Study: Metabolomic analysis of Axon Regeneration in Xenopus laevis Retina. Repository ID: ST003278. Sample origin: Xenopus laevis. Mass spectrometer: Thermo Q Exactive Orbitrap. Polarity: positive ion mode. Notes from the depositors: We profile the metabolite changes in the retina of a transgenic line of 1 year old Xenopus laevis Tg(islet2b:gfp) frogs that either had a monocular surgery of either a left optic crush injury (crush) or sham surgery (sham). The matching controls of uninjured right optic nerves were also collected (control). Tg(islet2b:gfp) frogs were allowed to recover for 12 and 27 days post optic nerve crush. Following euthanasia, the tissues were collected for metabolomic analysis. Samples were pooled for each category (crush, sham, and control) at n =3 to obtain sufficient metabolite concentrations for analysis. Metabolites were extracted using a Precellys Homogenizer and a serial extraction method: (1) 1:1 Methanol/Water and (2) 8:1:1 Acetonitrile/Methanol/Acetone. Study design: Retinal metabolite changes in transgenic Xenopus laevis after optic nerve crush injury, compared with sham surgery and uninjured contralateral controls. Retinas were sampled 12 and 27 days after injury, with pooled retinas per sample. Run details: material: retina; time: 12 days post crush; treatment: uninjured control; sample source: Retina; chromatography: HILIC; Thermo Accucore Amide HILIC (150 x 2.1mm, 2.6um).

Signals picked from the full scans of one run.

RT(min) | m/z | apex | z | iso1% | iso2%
1.20 | 364.3411 | 2.8e5 | - | - | -
1.20 | 465.2604 | 2.8e5 | - | - | -
1.20 | 271.1510 | 2.7e5 | - | - | -
1.20 | 669.4169 | 2.7e5 | - | - | -
1.20 | 283.1743 | 2.7e5 | - | - | -
1.20 | 425.2861 | 2.6e5 | - | - | -
1.20 | 550.3493 | 2.6e5 | 1 | 48 | -
1.20 | 200.2005 | 2.6e5 | - | - | -
1.20 | 354.2841 | 2.6e5 | - | - | -
1.20 | 340.3929 | 2.6e5 | - | - | -
1.20 | 280.2993 | 2.5e5 | - | - | -
1.20 | 298.3460 | 2.5e5 | - | - | -
1.20 | 340.3202 | 2.5e5 | - | - | -
1.20 | 301.0745 | 2.5e5 | - | - | -
1.20 | 254.2837 | 2.5e5 | - | - | -
1.20 | 608.3832 | 2.5e5 | - | - | -
1.20 | 280.1901 | 2.5e5 | - | - | -
1.20 | 121.9744 | 2.4e5 | - | - | -
1.20 | 157.1697 | 2.4e5 | - | - | -
1.20 | 468.3883 | 2.4e5 | - | - | -
1.20 | 206.1018 | 2.4e5 | - | - | -
1.20 | 546.3984 | 2.4e5 | - | - | -
1.20 | 289.1404 | 2.4e5 | - | - | -
1.20 | 499.2212 | 2.4e5 | - | - | -
1.20 | 144.1381 | 2.4e5 | - | - | -
1.20 | 230.2473 | 2.4e5 | - | - | -
1.20 | 334.2862 | 2.4e5 | - | - | -
1.20 | 485.2442 | 2.3e5 | - | - | -
1.20 | 525.2870 | 2.3e5 | - | - | -
1.20 | 594.3754 | 2.2e5 | - | - | -
1.20 | 763.3775 | 2.2e5 | - | - | -
1.20 | 349.3285 | 2.2e5 | - | - | -
1.20 | 380.3359 | 2.2e5 | - | - | -
1.20 | 482.4037 | 2.2e5 | - | - | -
1.20 | 106.0653 | 2.2e5 | - | - | -
1.20 | 602.2356 | 2.1e5 | - | - | -
1.20 | 634.4509 | 2.1e5 | - | - | -
1.20 | 573.2964 | 2.1e5 | - | - | -
1.20 | 541.2609 | 2.1e5 | - | - | -
1.20 | 414.3355 | 2.0e5 | - | - | -
1.20 | 116.1435 | 2.0e5 | - | - | -
1.20 | 138.0659 | 2.0e5 | - | - | -
1.20 | 526.4301 | 2.0e5 | - | - | -
1.20 | 403.1924 | 2.0e5 | - | - | -
1.20 | 339.1195 | 2.0e5 | - | - | -
1.20 | 146.0186 | 1.9e5 | - | - | -
1.20 | 560.4142 | 1.9e5 | - | - | -
1.20 | 87.7073 | 1.9e5 | - | - | -
1.20 | 202.1797 | 1.9e5 | - | - | -
1.20 | 439.2211 | 1.9e5 | - | - | -
1.20 | 556.4405 | 1.8e5 | - | - | -
1.20 | 97.0399 | 1.8e5 | - | - | -
1.20 | 329.1925 | 1.8e5 | - | - | -
1.20 | 169.1598 | 1.8e5 | - | - | -
1.20 | 830.4999 | 1.8e5 | - | - | -
1.20 | 94.0655 | 1.8e5 | - | - | -
1.20 | 394.3519 | 1.8e5 | - | - | -
1.20 | 88.0761 | 1.7e5 | - | - | -
1.20 | 474.2905 | 1.7e5 | - | - | -
1.20 | 405.2601 | 1.7e5 | - | - | -
1.20 | 424.3620 | 1.7e5 | - | - | -
1.20 | 389.2501 | 1.7e5 | - | - | -
1.20 | 124.0869 | 1.7e5 | - | - | -
1.20 | 384.2947 | 1.7e5 | - | - | -
1.20 | 341.2652 | 1.7e5 | - | - | -
1.20 | 278.0666 | 1.7e5 | - | - | -
1.20 | 276.2680 | 1.6e5 | - | - | -
1.20 | 460.2751 | 1.6e5 | - | - | -
1.20 | 210.1331 | 1.6e5 | - | - | -
1.20 | 569.3129 | 1.6e5 | - | - | -
1.20 | 350.3254 | 1.6e5 | - | - | -
1.20 | 117.1023 | 1.6e5 | - | - | -
1.20 | 340.3566 | 1.6e5 | - | - | -
1.20 | 136.1119 | 1.6e5 | - | - | -
1.20 | 242.2472 | 1.6e5 | - | - | -
1.20 | 418.2708 | 1.6e5 | - | - | -
1.20 | 172.1693 | 1.6e5 | - | - | -
1.20 | 796.5397 | 1.5e5 | - | - | -
1.20 | 186.1849 | 1.5e5 | - | - | -
1.20 | 128.1433 | 1.5e5 | - | - | -
1.20 | 87.7065 | 1.5e5 | - | - | -
1.20 | 536.3638 | 1.5e5 | - | - | -
1.20 | 214.2161 | 1.5e5 | - | - | -
1.20 | 438.3778 | 1.5e5 | - | - | -
1.20 | 303.1409 | 1.5e5 | - | - | -
1.20 | 75.0940 | 1.5e5 | - | - | -
1.20 | 156.0419 | 1.5e5 | - | - | -
1.20 | 611.3544 | 1.5e5 | - | - | -
1.20 | 224.1852 | 1.5e5 | - | - | -
1.20 | 408.3672 | 1.4e5 | - | - | -
1.20 | 368.2883 | 1.4e5 | - | - | -
1.20 | 407.0492 | 1.4e5 | - | - | -
1.20 | 124.0757 | 1.3e5 | - | - | -
1.20 | 705.1336 | 1.3e5 | - | - | -
1.20 | 67.8182 | 1.3e5 | - | - | -
1.20 | 436.2627 | 1.3e5 | - | - | -
1.20 | 703.3776 | 1.3e5 | - | - | -
1.22 | 121.0163 | 1.6e5 | - | - | -
1.36 | 79.9902 | 5.2e5 | - | - | -
1.41 | 87.0921 | 6.0e5 | - | - | -
1.41 | 325.1537 | 3.3e5 | - | - | -
1.41 | 285.3269 | 1.3e5 | - | - | -
1.43 | 118.1228 | 1.6e6 | - | - | -
1.43 | 277.1138 | 1.5e6 | 1 | 19 | -
1.43 | 167.1542 | 1.3e6 | - | - | -
1.43 | 261.1306 | 1.3e6 | 1 | 11 | -
1.43 | 104.1089 | 1.0e6 | - | - | -
1.43 | 346.3099 | 1.0e6 | - | - | -
1.43 | 610.3707 | 1.0e6 | - | - | -
1.43 | 155.1444 | 9.5e5 | - | - | -
1.43 | 139.1229 | 9.3e5 | 1 | 12 | -
1.43 | 228.2684 | 9.3e5 | - | - | -
1.43 | 147.1208 | 8.1e5 | - | - | -
1.43 | 100.1125 | 8.0e5 | - | - | -
1.43 | 141.1385 | 7.6e5 | - | - | -
1.43 | 123.0792 | 7.6e5 | - | - | -
1.43 | 116.1072 | 7.0e5 | - | - | -
1.43 | 326.3777 | 6.9e5 | - | - | -
1.43 | 371.0918 | 6.6e5 | 1 | 24 | -
1.43 | 130.1590 | 6.6e5 | - | - | -
1.43 | 320.2888 | 6.2e5 | 1 | 16 | 9
1.43 | 393.2088 | 5.9e5 | - | - | -
1.43 | 111.0920 | 5.7e5 | - | - | -
1.43 | 101.1078 | 5.3e5 | - | - | -
1.43 | 160.1331 | 5.3e5 | - | - | -
1.43 | 251.1850 | 5.2e5 | - | - | -
1.43 | 118.0864 | 4.8e5 | - | - | -
1.43 | 240.1801 | 4.8e5 | - | - | -
1.43 | 631.3002 | 4.7e5 | - | - | -
1.43 | 409.1829 | 4.7e5 | - | - | -
1.43 | 114.1279 | 4.6e5 | - | - | -
1.43 | 342.3363 | 4.6e5 | - | - | -
1.43 | 242.2839 | 4.6e5 | - | - | -
1.43 | 195.1226 | 4.5e5 | - | - | -
1.43 | 97.0765 | 4.5e5 | - | - | -
1.43 | 239.1486 | 4.5e5 | - | - | -
1.43 | 270.2789 | 4.4e5 | - | - | -
1.43 | 296.2944 | 4.3e5 | - | - | -
1.43 | 321.1305 | 4.1e5 | - | - | -
1.43 | 291.2162 | 3.8e5 | - | - | -
1.43 | 313.3207 | 3.7e5 | - | - | -
1.43 | 453.2089 | 3.7e5 | - | - | -
1.43 | 90.0918 | 3.5e5 | - | - | -
1.43 | 338.2603 | 3.5e5 | - | - | -
1.43 | 437.2350 | 3.4e5 | 1 | 25 | -
1.43 | 577.4132 | 3.4e5 | 1 | 21 | -
1.43 | 742.4490 | 3.3e5 | 1 | 42 | 29
1.43 | 91.0546 | 3.2e5 | - | - | -
1.43 | 348.3256 | 3.2e5 | 1 | 24 | -
1.43 | 483.2477 | 3.1e5 | 1 | 26 | -
1.43 | 708.4881 | 3.0e5 | 1 | 41 | -
1.43 | 285.2898 | 3.0e5 | - | - | -
1.43 | 330.3150 | 2.9e5 | - | - | -
1.43 | 621.4391 | 2.9e5 | 1 | 25 | -
1.43 | 567.3479 | 2.7e5 | - | - | -
1.43 | 270.3151 | 2.7e5 | - | - | -
1.43 | 655.3998 | 2.5e5 | - | - | -
1.43 | 193.1812 | 2.5e5 | - | - | -
1.43 | 153.1385 | 2.3e5 | - | - | -
1.43 | 320.2943 | 2.3e5 | - | - | -
1.43 | 271.2740 | 2.3e5 | - | - | -
1.43 | 258.2786 | 2.2e5 | - | - | -
1.43 | 729.4181 | 2.2e5 | - | - | -
1.43 | 312.3620 | 2.2e5 | - | - | -
1.43 | 656.3930 | 2.2e5 | 1 | 36 | -
1.43 | 146.9803 | 2.2e5 | - | - | -
1.43 | 523.3218 | 2.1e5 | - | - | -
1.43 | 296.2426 | 2.1e5 | - | - | -
1.43 | 481.2612 | 2.1e5 | - | - | -
1.43 | 524.3153 | 2.1e5 | - | - | -
1.43 | 299.3055 | 2.1e5 | - | - | -
1.43 | 158.1539 | 2.0e5 | - | - | -
1.43 | 336.2738 | 2.0e5 | - | - | -
1.43 | 155.1541 | 2.0e5 | - | - | -
1.43 | 659.3522 | 1.9e5 | - | - | -
1.43 | 598.3428 | 1.9e5 | - | - | -
1.43 | 309.2266 | 1.8e5 | - | - | -
1.43 | 144.1382 | 1.8e5 | - | - | -
1.43 | 283.1749 | 1.7e5 | - | - | -
1.43 | 306.1599 | 1.7e5 | - | - | -
1.43 | 494.3162 | 1.7e5 | - | - | -
1.43 | 116.1436 | 1.7e5 | - | - | -
1.43 | 71.0821 | 1.7e5 | - | - | -
1.43 | 588.2773 | 1.6e5 | - | - | -
1.43 | 202.1800 | 1.6e5 | - | - | -
1.43 | 265.0845 | 1.6e5 | - | - | -
1.43 | 511.0849 | 1.6e5 | - | - | -
1.43 | 228.2320 | 1.6e5 | - | - | -
1.43 | 428.3363 | 1.5e5 | - | - | -
1.43 | 122.0733 | 1.5e5 | - | - | -
1.43 | 462.2972 | 1.5e5 | - | - | -
1.43 | 272.2943 | 1.5e5 | - | - | -
1.43 | 677.3227 | 1.4e5 | - | - | -
1.43 | 350.1862 | 1.4e5 | - | - | -
1.43 | 669.4178 | 1.4e5 | - | - | -
1.43 | 153.1288 | 1.3e5 | - | - | -
1.43 | 338.1492 | 1.3e5 | - | - | -
1.43 | 276.2685 | 1.3e5 | - | - | -
1.43 | 480.2890 | 1.3e5 | - | - | -
1.43 | 414.3359 | 1.3e5 | - | - | -
1.43 | 479.2955 | 1.3e5 | - | - | -
1.44 | 74.0984 | 2.1e5 | - | - | -
1.46 | 108.0811 | 2.5e5 | - | - | -
1.46 | 509.2871 | 2.5e5 | - | - | -
1.46 | 763.3788 | 2.3e5 | - | - | -
1.46 | 254.2839 | 2.2e5 | - | - | -
1.46 | 188.1644 | 2.0e5 | - | - | -
1.46 | 633.2969 | 1.9e5 | - | - | -
1.46 | 340.3208 | 1.7e5 | - | - | -
1.46 | 280.2997 | 1.3e5 | - | - | -
1.48 | 305.1566 | 1.6e6 | - | - | -
1.48 | 69.0454 | 1.6e6 | - | - | -
1.48 | 273.1669 | 1.5e6 | 1 | 17 | -
1.48 | 324.1504 | 1.5e6 | - | - | -
1.48 | 217.1045 | 1.4e6 | - | - | -
1.48 | 532.3835 | 1.3e6 | 1 | 28 | 6
1.48 | 81.0453 | 1.1e6 | - | - | -
1.48 | 566.3445 | 1.1e6 | - | - | -
1.48 | 331.2086 | 1.1e6 | 1 | 15 | -
1.48 | 576.4096 | 1.0e6 | - | - | -
1.48 | 203.1753 | 1.0e6 | 1 | 9 | -
1.48 | 349.1827 | 9.8e5 | - | - | -
1.48 | 284.3225 | 9.4e5 | - | - | -
1.48 | 620.4358 | 9.4e5 | - | - | -
1.48 | 654.3968 | 9.3e5 | - | - | -
1.48 | 264.0919 | 7.8e5 | - | - | -
1.48 | 279.0839 | 7.0e5 | 1 | 15 | -
1.48 | 337.1458 | 6.9e5 | - | - | -
1.48 | 664.4619 | 6.8e5 | 1 | 36 | -
1.48 | 698.4230 | 6.7e5 | 1 | 36 | 32
1.48 | 597.3393 | 6.7e5 | - | - | -
1.48 | 365.1566 | 6.6e5 | - | - | -
1.48 | 89.1160 | 6.6e5 | - | - | -
1.48 | 318.2788 | 6.6e5 | - | - | -
1.48 | 361.3651 | 6.0e5 | - | - | -
1.48 | 119.1181 | 5.6e5 | - | - | -
1.48 | 587.2741 | 5.5e5 | - | - | -
1.48 | 493.3129 | 5.1e5 | - | - | -
1.48 | 301.3290 | 5.1e5 | - | - | -
1.48 | 553.3130 | 5.0e5 | 1 | 33 | -
1.48 | 94.0656 | 4.9e5 | - | - | -
1.48 | 144.9821 | 4.8e5 | - | - | -
1.48 | 313.1980 | 4.8e5 | - | - | -
1.48 | 527.2740 | 4.8e5 | 1 | 29 | 34
1.48 | 641.3656 | 4.7e5 | 1 | 30 | -
1.48 | 86.0983 | 4.4e5 | - | - | -
1.48 | 127.1231 | 4.4e5 | - | - | -
1.48 | 312.2892 | 4.4e5 | - | - | -
1.48 | 675.3266 | 4.4e5 | 1 | 37 | -
1.48 | 478.2922 | 4.3e5 | - | - | -
1.48 | 106.0654 | 4.3e5 | - | - | -
1.48 | 537.3391 | 4.3e5 | 1 | 38 | -
1.48 | 90.9772 | 4.2e5 | - | - | -
1.48 | 319.2950 | 4.2e5 | - | - | -
1.48 | 87.0940 | 4.2e5 | - | - | -
1.48 | 71.0736 | 4.1e5 | - | - | -
1.48 | 368.4245 | 4.1e5 | 1 | 29 | -
1.48 | 366.2916 | 4.0e5 | - | - | -
1.48 | 611.3739 | 3.9e5 | - | - | -
1.48 | 102.0554 | 3.9e5 | - | - | -
1.48 | 314.3048 | 3.8e5 | - | - | -
1.48 | 685.3915 | 3.7e5 | 1 | 34 | -
1.48 | 99.0922 | 3.6e5 | - | - | -
1.48 | 568.3413 | 3.5e5 | 1 | 29 | -
1.48 | 449.2867 | 3.2e5 | - | - | -
1.48 | 129.1387 | 3.2e5 | - | - | -
1.48 | 719.3526 | 3.1e5 | 1 | 37 | 33
1.48 | 581.3653 | 3.1e5 | 1 | 32 | -
1.48 | 571.3002 | 3.1e5 | 1 | 34 | 32
1.48 | 543.2478 | 3.0e5 | 1 | 36 | 47
1.48 | 612.3673 | 3.0e5 | - | - | -
1.48 | 277.1047 | 3.0e5 | - | - | -
1.48 | 114.1110 | 3.0e5 | - | - | -
1.48 | 786.4751 | 3.0e5 | 1 | 32 | -
1.48 | 387.0865 | 2.9e5 | - | - | -
1.48 | 301.0748 | 2.8e5 | - | - | -
1.48 | 405.0527 | 2.8e5 | 1 | 29 | -
1.48 | 615.3262 | 2.7e5 | 1 | 12 | -
1.48 | 215.1252 | 2.6e5 | - | - | -
1.48 | 347.3132 | 2.6e5 | - | - | -
1.48 | 374.3412 | 2.6e5 | - | - | -
1.48 | 302.2839 | 2.6e5 | - | - | -
1.48 | 625.3913 | 2.6e5 | - | - | -
1.48 | 495.0898 | 2.4e5 | - | - | -
1.48 | 88.0762 | 2.4e5 | - | - | -
1.48 | 108.0578 | 2.3e5 | - | - | -
1.48 | 703.3784 | 2.2e5 | - | - | -
1.48 | 174.1488 | 2.2e5 | - | - | -
1.48 | 81.9884 | 2.2e5 | - | - | -
1.48 | 752.5146 | 2.1e5 | 1 | 46 | -
1.48 | 497.2351 | 2.1e5 | - | - | -
1.48 | 368.3518 | 2.0e5 | - | - | -
1.48 | 589.2711 | 2.0e5 | - | - | -
1.48 | 479.0950 | 1.9e5 | - | - | -
1.48 | 434.2661 | 1.9e5 | - | - | -
1.48 | 174.1851 | 1.9e5 | - | - | -
1.48 | 172.1694 | 1.8e5 | - | - | -
1.48 | 122.0966 | 1.8e5 | - | - | -
1.48 | 541.2617 | 1.8e5 | - | - | -
1.48 | 258.3061 | 1.7e5 | - | - | -
1.48 | 169.1600 | 1.7e5 | - | - | -
1.48 | 233.0783 | 1.7e5 | - | - | -
1.48 | 439.2215 | 1.7e5 | - | - | -
1.48 | 75.0941 | 1.6e5 | - | - | -
1.48 | 632.3036 | 1.6e5 | - | - | -
1.48 | 327.3810 | 1.6e5 | - | - | -
1.48 | 150.1277 | 1.6e5 | - | - | -
1.48 | 121.9745 | 1.6e5 | - | - | -
1.48 | 405.2605 | 1.5e5 | - | - | -
1.48 | 222.1697 | 1.5e5 | - | - | -
1.48 | 136.1120 | 1.5e5 | - | - | -
1.48 | 229.2717 | 1.5e5 | - | - | -
1.48 | 329.1930 | 1.4e5 | - | - | -
1.48 | 287.3405 | 1.4e5 | - | - | -
1.48 | 172.9797 | 1.4e5 | - | - | -
1.48 | 499.2215 | 1.4e5 | - | - | -
1.48 | 445.3344 | 1.4e5 | - | - | -
1.48 | 200.2007 | 1.4e5 | - | - | -
1.48 | 343.3395 | 1.4e5 | - | - | -
1.48 | 242.2475 | 1.4e5 | - | - | -
1.48 | 186.1851 | 1.3e5 | - | - | -
1.48 | 130.1226 | 1.3e5 | - | - | -
1.48 | 389.2503 | 1.3e5 | - | - | -
1.48 | 303.1411 | 1.3e5 | - | - | -
1.48 | 347.1671 | 1.3e5 | - | - | -
1.53 | 416.2841 | 2.1e5 | 1 | 17 | -
1.55 | 344.2270 | 1.6e6 | 1 | 15 | -
1.55 | 125.1073 | 1.6e6 | 1 | 10 | -
1.55 | 300.2010 | 1.5e6 | 1 | 14 | -
1.55 | 388.2530 | 1.5e6 | 1 | 18 | -
1.55 | 282.3150 | 1.2e6 | 1 | 23 | 11
1.55 | 233.2008 | 1.2e6 | - | - | -
1.55 | 273.1667 | 1.2e6 | 1 | 14 | -
1.55 | 217.1043 | 1.2e6 | 1 | 9 | -
1.55 | 240.1801 | 1.1e6 | 1 | 11 | -
1.55 | 305.1563 | 1.0e6 | - | - | -
1.55 | 432.2793 | 9.6e5 | 1 | 20 | -
1.55 | 337.1457 | 9.6e5 | 1 | 18 | -
1.55 | 261.1303 | 9.6e5 | - | - | -
1.55 | 256.1749 | 9.6e5 | 1 | 11 | -
1.55 | 105.1106 | 9.3e5 | - | - | -
1.55 | 132.1018 | 8.9e5 | - | - | -
1.55 | 118.1227 | 8.3e5 | - | - | -
1.55 | 346.3096 | 8.1e5 | 1 | 23 | -
1.55 | 328.2321 | 8.0e5 | 1 | 18 | -
1.55 | 522.3181 | 8.0e5 | 1 | 26 | -
1.55 | 228.2682 | 7.9e5 | - | - | -
1.55 | 488.3570 | 7.8e5 | 1 | 32 | -
1.55 | 167.1540 | 6.2e5 | - | - | -
1.55 | 212.1489 | 6.1e5 | - | - | -
1.55 | 308.2424 | 6.1e5 | 1 | 15 | -
1.55 | 130.1589 | 6.0e5 | - | - | -
1.55 | 476.3054 | 5.8e5 | 1 | 24 | -
1.55 | 203.1751 | 5.8e5 | - | - | -
1.55 | 118.0863 | 5.8e5 | - | - | -
1.55 | 296.2426 | 5.7e5 | - | - | -
1.55 | 141.1384 | 5.6e5 | - | - | -
1.55 | 318.2785 | 5.4e5 | 1 | 26 | -
1.55 | 313.3205 | 5.4e5 | 1 | 24 | -
1.55 | 331.2083 | 5.2e5 | - | - | -
1.55 | 155.1443 | 5.2e5 | - | - | -
1.55 | 251.1849 | 5.0e5 | - | - | -
1.55 | 444.3309 | 4.8e5 | 1 | 27 | -
1.55 | 195.1224 | 4.8e5 | - | - | -
1.55 | 478.2920 | 4.6e5 | - | - | -
1.55 | 354.1478 | 4.1e5 | - | - | -
1.55 | 215.1251 | 4.0e5 | - | - | -
1.55 | 208.1176 | 4.0e5 | - | - | -
1.55 | 372.2583 | 4.0e5 | 1 | 13 | -
1.55 | 144.9820 | 3.9e5 | - | - | -
1.55 | 314.3046 | 3.8e5 | 1 | 21 | -
1.55 | 348.3253 | 3.8e5 | 1 | 19 | 42
1.55 | 285.2895 | 3.8e5 | 1 | 23 | -
1.55 | 336.2736 | 3.4e5 | 1 | 17 | -
1.55 | 268.2112 | 3.4e5 | - | - | -
1.55 | 116.1071 | 3.4e5 | - | - | -
1.55 | 313.1978 | 3.4e5 | - | - | -
1.55 | 472.3621 | 3.4e5 | 1 | 34 | -
1.55 | 338.2601 | 3.4e5 | 1 | 19 | -
1.55 | 250.2009 | 3.3e5 | - | - | -
1.55 | 239.1484 | 3.3e5 | - | - | -
1.55 | 520.3315 | 3.3e5 | - | - | -
1.55 | 312.2890 | 3.2e5 | - | - | -
1.55 | 387.0863 | 3.2e5 | - | - | -
1.55 | 462.2970 | 3.0e5 | 1 | 22 | 33
1.55 | 296.2941 | 3.0e5 | - | - | -
1.55 | 365.1564 | 2.9e5 | - | - | -
1.55 | 350.1661 | 2.9e5 | - | - | -
1.55 | 270.2786 | 2.9e5 | - | - | -
1.55 | 127.1229 | 2.9e5 | - | - | -
1.55 | 222.1696 | 2.9e5 | - | - | -
1.55 | 587.2733 | 2.9e5 | - | - | -
1.55 | 271.2739 | 2.8e5 | - | - | -
1.55 | 119.1180 | 2.7e5 | - | - | -
1.55 | 342.3360 | 2.7e5 | - | - | -
1.55 | 258.2786 | 2.6e5 | - | - | -
1.55 | 506.3232 | 2.6e5 | 1 | 43 | 38
1.55 | 409.1825 | 2.6e5 | - | - | -
1.55 | 321.1303 | 2.6e5 | - | - | -
1.55 | 270.3149 | 2.6e5 | - | - | -
